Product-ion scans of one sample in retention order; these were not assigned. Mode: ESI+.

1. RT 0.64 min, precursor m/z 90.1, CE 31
**Tall, 20-100%** 72.0
**Short, 0-5%** 61.5	62.2

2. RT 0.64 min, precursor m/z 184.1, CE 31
**Tall, 20-100%** 86.1	125.0
**Medium, 5-20%** 60.1
**Short, 0-5%** 87.2	166.2

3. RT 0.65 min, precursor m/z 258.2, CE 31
**Tall, 20-100%** 104.1

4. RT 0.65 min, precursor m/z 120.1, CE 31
**Tall, 20-100%** 102.1	74.1

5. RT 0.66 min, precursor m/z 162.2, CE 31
**Tall, 20-100%** 103.2	60.1	102.2
**Medium, 5-20%** 85.1
**Short, 0-5%** 104.1	61.2

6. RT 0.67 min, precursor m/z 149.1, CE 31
**Tall, 20-100%** 130.0
**Medium, 5-20%** 102.1	131.0

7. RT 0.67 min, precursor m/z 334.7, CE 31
**Tall, 20-100%** 261.1
**Medium, 5-20%** 173.1	99.1	148.1	163.1	170.1
**Short, 0-5%** 243.1	317.2	298.0	172.0	145.0	109.1	280.1	155.0

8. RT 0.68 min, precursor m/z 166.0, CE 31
**Tall, 20-100%** 75.1	149.1	74.1
**Medium, 5-20%** 147.9	131.1	56.2
**Short, 0-5%** 102.1	119.9

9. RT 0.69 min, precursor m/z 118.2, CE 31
**Tall, 20-100%** 60.1	59.1
**Medium, 5-20%** 118.1	72.2
**Short, 0-5%** 100.1	61.2

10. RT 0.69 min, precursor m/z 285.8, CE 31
**Tall, 20-100%** 268.0

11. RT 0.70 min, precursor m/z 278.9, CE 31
**Tall, 20-100%** 260.9
**Short, 0-5%** 243.1	205.1

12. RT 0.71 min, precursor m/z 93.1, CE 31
**Tall, 20-100%** 75.1
**Medium, 5-20%** 57.1

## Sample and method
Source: Rattus norvegicus
MS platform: Thermo Q Exactive Orbitrap
Material: brain tissue
Method: positive mode, reversed phase C18-PFP
Sample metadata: chromatography: Reversed phase; ACE Excel 2 C18-PFP (100 x 2.1mm, 2um)
Title: Cocaine administration and withdrawal
